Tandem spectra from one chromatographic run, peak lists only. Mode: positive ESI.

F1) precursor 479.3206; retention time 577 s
Product m/z	I [%]
98.984	100
100.989	4
117.000	5
133.091	4
227.200	5
267.175	4
311.135	6
435.359	6
436.380	5
477.171	4
477.415	4
479.321	80

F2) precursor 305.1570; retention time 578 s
Product m/z	I [%]
94.987	7
126.136	11
151.093	7
200.096	11
234.052	6
275.287	8
303.103	8
303.143	13
305.157	100

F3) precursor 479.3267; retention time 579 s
Product m/z	I [%]
98.984	100
100.988	6
142.948	4
175.121	6
267.143	4
267.172	9
268.168	4
311.134	12
435.232	4
435.350	7
436.378	9
479.321	71

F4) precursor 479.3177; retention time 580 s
Product m/z	I [%]
98.985	100
113.137	5
116.995	4
267.175	18
311.132	8
435.367	14
436.976	6
437.368	6
441.186	5
462.464	4
464.290	5
465.240	4
470.929	5
479.324	98

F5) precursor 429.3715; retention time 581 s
Product m/z	I [%]
90.955	5
90.977	5
109.100	5
119.087	4
163.110	14
165.090	43
201.161	4
229.997	4
233.146	4
301.288	5
318.267	4
411.322	7
427.306	52
429.377	100

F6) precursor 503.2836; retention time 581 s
Product m/z	I [%]
91.033	7
135.115	8
139.072	7
145.024	7
303.119	7
343.182	12
399.239	17
457.231	8
457.275	7
501.179	8
501.302	7
501.338	23
501.375	8
503.283	100

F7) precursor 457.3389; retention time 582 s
Product m/z	I [%]
137.007	6
190.880	8
288.844	12
309.128	7
351.218	6
357.277	10
438.954	7
443.178	11
455.189	9
455.221	7
455.339	8
457.342	100

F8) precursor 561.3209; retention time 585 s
Product m/z	I [%]
124.085	20
140.065	6
175.149	7
282.282	7
310.322	9
399.234	5
457.280	7
458.284	7
525.350	5
534.493	6
536.872	6
559.385	78
559.522	12
561.325	100

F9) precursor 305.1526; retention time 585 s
Product m/z	I [%]
135.117	4
199.173	4
303.110	4
303.154	6
305.155	100

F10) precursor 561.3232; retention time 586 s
Product m/z	I [%]
124.089	19
141.127	5
177.148	9
255.238	7
282.281	19
283.249	8
310.315	7
357.179	7
507.318	6
515.322	15
557.251	6
559.378	100
559.517	31
561.323	91

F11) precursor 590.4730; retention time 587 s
Product m/z	I [%]
102.131	7
217.113	9
244.067	8
310.312	13
311.313	8
327.344	8
576.167	7
582.450	6
587.420	21
587.547	32
588.423	15
588.555	16
588.890	14
590.479	100

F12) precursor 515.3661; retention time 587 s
Product m/z	I [%]
79.023	57
90.979	77
98.984	55
99.118	75
213.221	61
256.245	64
285.185	50
288.282	82
472.315	82
512.353	55
512.415	55
512.499	66
513.127	52
513.353	100

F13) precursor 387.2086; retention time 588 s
Product m/z	I [%]
162.017	19
277.192	31
281.708	24
284.156	31
339.352	26
341.182	24
341.209	44
342.205	23
385.270	100
385.356	35

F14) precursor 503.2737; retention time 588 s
Product m/z	I [%]
135.082	37
189.117	29
204.185	35
278.730	29
338.834	32
386.896	29
387.206	53
457.216	26
457.285	100
459.287	28
483.365	29
501.002	33
501.329	72
501.354	90

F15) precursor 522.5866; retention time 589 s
Product m/z	I [%]
121.104	15
229.240	21
242.297	24
268.294	21
271.316	24
306.131	15
352.090	15
405.221	21
479.330	100
480.332	48
515.113	20
519.328	20
519.358	26
520.585	21

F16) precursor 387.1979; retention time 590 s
Product m/z	I [%]
89.058	5
254.171	6
255.245	3
284.143	4
287.141	11
339.344	3
341.194	17
385.255	16
385.287	12
387.198	100

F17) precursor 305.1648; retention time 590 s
Product m/z	I [%]
162.871	32
173.081	32
190.134	39
303.140	100
303.313	23

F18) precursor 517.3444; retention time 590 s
Product m/z	I [%]
129.093	5
479.326	13
515.353	100

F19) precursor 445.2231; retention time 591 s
Product m/z	I [%]
279.094	18
329.140	13
330.192	13
341.189	11
399.238	24
400.176	11
401.279	11
403.304	11
406.984	11
427.251	9
443.181	12
443.229	14
443.294	100
443.337	73

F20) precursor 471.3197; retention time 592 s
Product m/z	I [%]
82.941	46
213.097	48
280.965	63
283.174	43
333.305	46
394.776	67
408.243	56
427.279	41
432.986	41
453.316	33
469.341	100
469.405	39

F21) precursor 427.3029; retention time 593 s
Product m/z	I [%]
165.092	6
317.055	6
324.322	5
411.368	6
424.443	3
425.166	4
425.194	4
425.293	4
427.304	100

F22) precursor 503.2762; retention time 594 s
Product m/z	I [%]
115.967	4
123.082	4
245.221	5
283.263	4
287.144	5
304.680	8
341.199	7
457.205	4
457.274	10
457.430	5
500.375	4
501.332	7
501.487	4
503.282	100

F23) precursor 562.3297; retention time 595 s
Product m/z	I [%]
95.084	13
281.293	13
282.282	10
310.312	22
457.282	18
488.275	7
515.323	15
541.485	7
559.385	100
559.509	29
559.876	13
560.384	42
560.518	24
562.327	42

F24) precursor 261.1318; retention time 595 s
Product m/z	I [%]
90.977	2
92.980	3
214.164	3
245.100	3
261.132	100

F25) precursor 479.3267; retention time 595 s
Product m/z	I [%]
89.056	6
98.984	56
111.082	8
116.108	4
181.105	4
190.904	4
311.134	8
334.109	4
341.183	5
400.388	7
435.361	8
436.372	8
476.409	4
479.321	100

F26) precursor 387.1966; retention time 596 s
Product m/z	I [%]
89.058	5
149.139	4
190.903	4
287.146	3
295.188	3
327.185	3
331.226	6
339.364	5
341.196	8
363.222	3
385.261	36
387.200	100

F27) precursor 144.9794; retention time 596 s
Product m/z	I [%]
121.968	100
131.960	11
144.982	30

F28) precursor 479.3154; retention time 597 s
Product m/z	I [%]
98.984	12
124.941	4
311.134	4
312.089	5
312.287	3
329.143	3
396.967	3
397.262	3
397.658	5
435.367	7
461.256	4
479.321	100

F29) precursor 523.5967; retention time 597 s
Product m/z	I [%]
81.071	9
87.058	16
149.126	9
190.913	8
203.158	11
215.170	9
243.060	8
270.313	14
463.307	8
465.250	16
477.229	13
480.207	9
503.324	11
523.603	100

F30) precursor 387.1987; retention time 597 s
Product m/z	I [%]
88.048	4
190.885	4
216.928	4
237.145	4
241.109	5
283.154	5
317.999	5
321.138	5
339.347	4
341.186	4
341.211	7
385.252	23
385.291	6
387.199	100

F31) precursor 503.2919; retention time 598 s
Product m/z	I [%]
201.162	36
242.288	43
265.050	27
303.225	29
400.236	36
457.277	100
458.286	45
460.299	27
461.932	23
473.133	35
500.505	21
501.330	81

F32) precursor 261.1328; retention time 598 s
Product m/z	I [%]
193.046	7
204.985	5
206.123	8
233.918	10
261.131	100

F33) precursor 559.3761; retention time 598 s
Product m/z	I [%]
87.044	6
116.088	8
117.088	7
203.127	8
305.158	7
351.010	10
399.227	7
452.244	10
515.316	15
536.363	7
556.387	24
557.364	8
557.488	7
559.383	100

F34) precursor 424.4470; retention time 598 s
Product m/z	I [%]
90.975	8
171.135	7
175.076	10
271.263	8
284.297	9
286.178	9
286.960	7
327.160	12
396.171	11
405.328	12
422.239	7
422.341	7
422.753	7
424.448	100

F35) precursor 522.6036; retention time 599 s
Product m/z	I [%]
87.054	5
121.091	3
218.919	3
270.309	4
327.111	2
376.109	3
400.989	2
479.315	7
480.327	3
506.983	2
517.688	2
519.267	2
519.358	2
522.598	100

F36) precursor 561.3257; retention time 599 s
Product m/z	I [%]
117.090	8
124.084	7
127.109	5
158.962	5
189.829	5
272.195	5
282.269	5
310.318	11
336.120	5
457.275	10
484.285	7
559.383	100
559.523	23
561.327	80

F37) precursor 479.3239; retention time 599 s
Product m/z	I [%]
98.986	8
103.038	3
116.994	6
124.935	6
173.129	3
205.986	3
256.287	3
267.178	6
311.143	14
341.201	4
436.356	4
463.411	4
477.312	4
479.326	100

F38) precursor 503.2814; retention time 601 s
Product m/z	I [%]
87.053	4
89.059	4
102.078	6
227.095	4
368.222	4
399.231	5
400.247	5
426.337	5
457.272	6
500.350	4
500.370	6
501.346	9
501.378	8
503.286	100

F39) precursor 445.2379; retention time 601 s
Product m/z	I [%]
150.996	5
151.149	3
158.064	5
221.139	4
249.133	4
261.123	3
323.311	3
399.227	16
403.193	4
440.328	3
441.346	3
442.093	3
443.329	41
445.241	100

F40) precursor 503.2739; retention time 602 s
Product m/z	I [%]
162.983	25
314.085	26
336.053	21
379.195	21
399.238	26
421.435	22
427.224	18
438.203	21
457.280	100
486.374	19
500.337	27
501.299	23
501.339	43
501.371	57

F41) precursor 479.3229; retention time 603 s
Product m/z	I [%]
80.947	3
98.983	38
167.068	6
207.120	4
219.085	6
241.137	5
251.818	3
272.320	5
283.260	7
311.139	17
411.750	4
435.323	4
477.371	4
479.322	100

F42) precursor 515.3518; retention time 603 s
Product m/z	I [%]
87.055	6
180.942	3
256.273	3
275.243	3
278.968	4
287.828	5
377.265	4
415.294	5
423.318	4
457.355	5
512.389	4
512.508	15
513.338	11
515.354	100

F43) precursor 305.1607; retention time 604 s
Product m/z	I [%]
169.009	6
217.077	3
250.134	8
266.287	4
303.097	5
303.139	11
303.310	4
305.157	100

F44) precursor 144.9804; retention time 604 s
Product m/z	I [%]
103.957	7
121.966	100
122.969	9
123.966	8
131.958	19
144.982	52

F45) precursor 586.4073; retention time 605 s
Product m/z	I [%]
88.050	21
133.077	18
156.093	18
207.099	19
360.203	20
397.312	16
544.998	24
550.677	17
566.524	25
582.863	32
583.361	37
583.472	24
584.410	19
586.403	100

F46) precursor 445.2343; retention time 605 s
Product m/z	I [%]
183.197	9
195.100	5
200.064	5
245.287	8
341.197	5
353.230	4
387.214	9
399.238	37
400.233	6
427.258	11
442.465	4
443.298	39
443.336	22
445.240	100

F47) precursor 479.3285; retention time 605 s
Product m/z	I [%]
80.951	3
82.946	2
98.986	5
124.937	4
242.924	2
243.950	4
265.818	2
396.933	2
398.991	3
400.971	3
435.355	6
476.311	3
477.293	3
479.323	100

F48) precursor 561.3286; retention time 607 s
Product m/z	I [%]
124.084	7
133.099	4
158.961	5
227.203	6
306.116	6
310.310	11
457.285	4
515.314	13
516.315	6
536.383	8
559.339	17
559.384	97
559.514	16
561.328	100

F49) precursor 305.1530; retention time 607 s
Product m/z	I [%]
114.037	5
115.962	5
187.099	5
300.334	4
302.719	5
303.141	11
305.156	100

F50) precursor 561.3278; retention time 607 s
Product m/z	I [%]
133.994	6
285.134	5
307.249	6
310.321	10
341.026	6
346.104	5
457.404	4
515.234	4
515.314	6
559.383	96
559.516	36
561.327	100

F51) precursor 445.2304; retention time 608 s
Product m/z	I [%]
108.949	19
139.094	12
160.964	17
254.967	20
277.066	12
341.192	51
369.237	16
387.002	12
399.238	15
403.192	13
426.318	13
442.217	13
443.298	65
443.333	100

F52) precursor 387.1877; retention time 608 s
Product m/z	I [%]
90.978	14
148.927	9
201.988	16
283.048	14
283.163	19
295.191	14
318.971	9
338.999	11
339.346	12
341.188	9
342.195	17
385.256	100

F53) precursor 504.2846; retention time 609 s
Product m/z	I [%]
80.947	18
133.087	21
169.994	20
270.977	18
333.015	23
402.972	26
437.189	29
440.173	16
457.274	75
476.118	20
501.314	24
501.361	19
502.392	24
504.282	100

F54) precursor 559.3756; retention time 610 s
Product m/z	I [%]
87.048	4
99.079	5
124.088	5
125.020	4
144.116	4
255.235	4
261.168	6
457.280	5
514.978	6
515.316	11
555.979	4
556.374	5
557.362	8
559.381	100

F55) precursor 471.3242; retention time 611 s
Product m/z	I [%]
87.044	62
369.349	64
414.974	56
428.987	62
461.320	62
464.215	51
467.242	59
469.169	100
469.323	51
469.360	72

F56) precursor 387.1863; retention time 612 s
Product m/z	I [%]
190.902	24
239.152	28
243.123	21
252.960	22
300.150	20
312.123	22
339.340	30
341.188	41
342.203	19
362.819	35
371.218	45
385.175	36
385.254	81
385.292	100

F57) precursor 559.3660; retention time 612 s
Product m/z	I [%]
87.043	100
124.087	29
125.067	21
134.090	20
146.086	23
255.232	33
407.169	23
427.237	33
431.876	33
457.289	24
515.313	96
539.976	25
557.373	24
557.404	28

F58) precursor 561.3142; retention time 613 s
Product m/z	I [%]
223.095	4
281.288	4
310.285	4
415.213	4
515.324	13
559.380	100
559.516	34

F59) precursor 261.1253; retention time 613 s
Product m/z	I [%]
90.976	100
259.102	63

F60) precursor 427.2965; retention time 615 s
Product m/z	I [%]
83.084	100
367.337	89
425.205	78

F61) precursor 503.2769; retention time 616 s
Product m/z	I [%]
227.742	4
247.209	3
261.144	3
399.233	4
411.239	3
436.995	3
444.315	5
457.275	5
457.988	2
459.282	6
473.205	4
479.849	2
501.328	9
503.280	100

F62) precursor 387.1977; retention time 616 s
Product m/z	I [%]
84.016	6
125.057	6
254.048	4
283.143	7
324.399	4
341.199	17
342.187	7
355.302	5
363.991	5
371.231	4
380.053	4
384.286	6
385.255	33
387.201	100

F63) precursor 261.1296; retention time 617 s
Product m/z	I [%]
138.102	6
218.086	6
219.144	5
261.129	100

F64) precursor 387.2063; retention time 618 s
Product m/z	I [%]
133.074	12
176.036	13
214.994	11
249.105	9
293.302	21
295.184	13
304.977	10
339.335	10
341.187	31
342.190	11
353.214	11
371.220	13
385.254	100
385.294	33

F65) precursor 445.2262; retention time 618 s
Product m/z	I [%]
118.090	15
327.164	13
341.189	12
374.993	18
399.230	26
400.250	12
401.864	16
442.306	9
443.291	100
443.331	46

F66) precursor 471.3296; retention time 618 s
Product m/z	I [%]
98.983	8
158.993	5
202.905	8
207.176	5
242.283	4
335.183	4
336.996	5
347.956	5
408.227	4
410.240	5
468.232	9
469.061	4
469.320	9
471.329	100

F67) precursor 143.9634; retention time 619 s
Product m/z	I [%]
121.966	100
131.961	17

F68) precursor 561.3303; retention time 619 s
Product m/z	I [%]
310.308	5
328.874	4
452.163	4
515.312	7
558.386	4
559.286	5
559.384	100
559.515	24

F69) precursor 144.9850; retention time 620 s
Product m/z	I [%]
121.966	100
123.964	7
131.962	17
144.981	33

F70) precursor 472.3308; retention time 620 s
Product m/z	I [%]
171.129	20
182.087	22
191.070	24
217.149	26
221.140	23
243.933	20
274.115	23
299.284	30
379.322	23
395.269	25
417.313	28
469.288	23
470.370	21
472.326	100

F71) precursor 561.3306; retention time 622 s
Product m/z	I [%]
121.097	5
158.964	4
200.084	5
263.257	7
310.302	5
411.265	7
495.302	6
515.328	18
516.320	4
544.504	4
558.484	5
559.382	88
559.520	68
561.325	100

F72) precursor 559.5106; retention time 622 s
Product m/z	I [%]
87.042	9
122.066	7
125.093	7
140.066	6
165.084	5
203.068	9
272.973	7
287.142	6
328.168	7
339.247	7
515.316	14
556.362	8
557.387	8
559.518	100

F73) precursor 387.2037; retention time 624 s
Product m/z	I [%]
167.057	4
177.113	4
284.151	3
329.159	3
332.167	4
341.193	7
342.200	3
385.159	3
385.250	23
387.200	100

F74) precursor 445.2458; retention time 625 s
Product m/z	I [%]
177.114	8
205.105	4
296.962	5
341.155	5
371.235	5
383.257	4
399.230	15
400.236	8
406.992	5
443.231	5
443.300	20
445.241	100

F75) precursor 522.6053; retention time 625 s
Product m/z	I [%]
175.131	2
256.154	2
270.329	3
361.100	3
402.208	2
405.019	4
406.225	3
455.356	2
457.003	2
479.321	13
518.021	3
518.736	3
519.321	5
522.599	100

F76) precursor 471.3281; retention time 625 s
Product m/z	I [%]
216.931	5
242.950	6
272.172	9
301.000	5
342.822	5
354.150	5
409.176	8
451.270	6
469.199	5
469.271	7
469.300	10
471.326	100

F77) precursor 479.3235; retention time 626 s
Product m/z	I [%]
90.976	15
98.984	6
124.937	10
158.966	4
190.014	5
227.196	4
353.166	5
411.018	7
411.197	6
459.244	4
459.292	9
463.724	5
476.303	4
479.320	100

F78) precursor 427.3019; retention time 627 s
Product m/z	I [%]
149.092	6
165.092	11
195.188	9
286.983	6
310.870	5
357.188	6
381.307	6
386.959	5
406.204	5
409.880	4
411.002	7
425.343	5
425.499	5
427.303	100

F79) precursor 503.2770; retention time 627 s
Product m/z	I [%]
161.963	29
243.737	30
243.971	36
259.103	26
267.114	29
268.979	30
336.979	34
383.251	24
436.794	38
437.194	30
445.220	23
501.060	31
501.310	55
501.348	100

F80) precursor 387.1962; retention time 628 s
Product m/z	I [%]
90.979	20
184.889	16
184.983	24
193.200	25
280.894	33
316.969	13
341.186	52
383.906	15
385.167	21
385.217	25
385.258	100
385.288	54

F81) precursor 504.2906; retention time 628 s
Product m/z	I [%]
149.131	21
190.087	27
190.871	24
309.130	26
333.205	31
355.210	24
393.214	38
399.232	77
437.200	30
457.280	100
501.008	50
501.261	42
501.297	22
502.270	27

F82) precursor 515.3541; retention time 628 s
Product m/z	I [%]
134.963	8
207.006	6
217.090	5
226.937	4
245.047	5
257.267	5
346.227	5
412.226	4
469.316	6
512.500	7
513.348	9
513.427	6
513.507	7
515.355	100

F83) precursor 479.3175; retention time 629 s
Product m/z	I [%]
98.985	58
124.940	58
190.900	60
311.141	100
328.227	91
363.207	56
405.185	74
413.134	49
417.232	51
419.066	49
431.008	65
435.245	58
460.215	58
477.271	65

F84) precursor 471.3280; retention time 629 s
Product m/z	I [%]
148.111	3
154.080	2
203.030	5
205.109	5
261.062	3
278.998	4
302.980	4
304.985	5
322.323	5
363.165	3
469.251	6
469.281	6
469.354	3
471.331	100

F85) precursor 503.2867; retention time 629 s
Product m/z	I [%]
168.074	4
171.124	7
359.164	4
412.301	6
416.094	5
437.194	7
440.999	5
441.118	4
443.330	5
457.276	9
458.276	6
500.160	5
501.331	7
503.286	100

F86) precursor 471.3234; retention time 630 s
Product m/z	I [%]
196.224	5
206.061	3
233.098	4
319.983	4
356.111	4
404.962	7
411.214	4
412.194	3
413.322	3
426.792	4
469.192	7
469.242	6
469.312	8
471.328	100

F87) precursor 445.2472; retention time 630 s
Product m/z	I [%]
239.072	5
267.164	4
276.948	5
277.918	7
341.193	4
397.286	6
399.235	17
400.240	8
401.999	6
441.355	4
443.256	6
443.292	26
443.338	17
445.242	100

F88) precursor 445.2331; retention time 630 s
Product m/z	I [%]
205.104	3
278.056	2
311.142	3
319.223	2
341.189	3
385.176	2
397.346	2
399.241	5
440.796	2
443.015	3
443.213	2
443.299	29
443.336	10
445.239	100

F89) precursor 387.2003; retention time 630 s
Product m/z	I [%]
82.946	4
90.044	5
133.099	3
272.888	4
283.147	3
324.325	4
338.350	3
340.335	4
341.201	5
362.889	6
385.259	22
385.292	9
387.200	100

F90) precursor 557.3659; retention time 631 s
Product m/z	I [%]
87.046	100
99.118	58
109.975	34
187.048	38
202.979	52
237.864	29
287.192	80
311.289	34
435.272	32
531.341	32
554.418	79
554.457	74
555.428	98
557.359	70

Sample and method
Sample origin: Homo sapiens
Instrument: maXis
Study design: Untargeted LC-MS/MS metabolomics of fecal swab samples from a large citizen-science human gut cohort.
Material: feces
Extract: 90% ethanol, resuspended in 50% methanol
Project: AmericanGut3K dataset
Keywords: Fecal
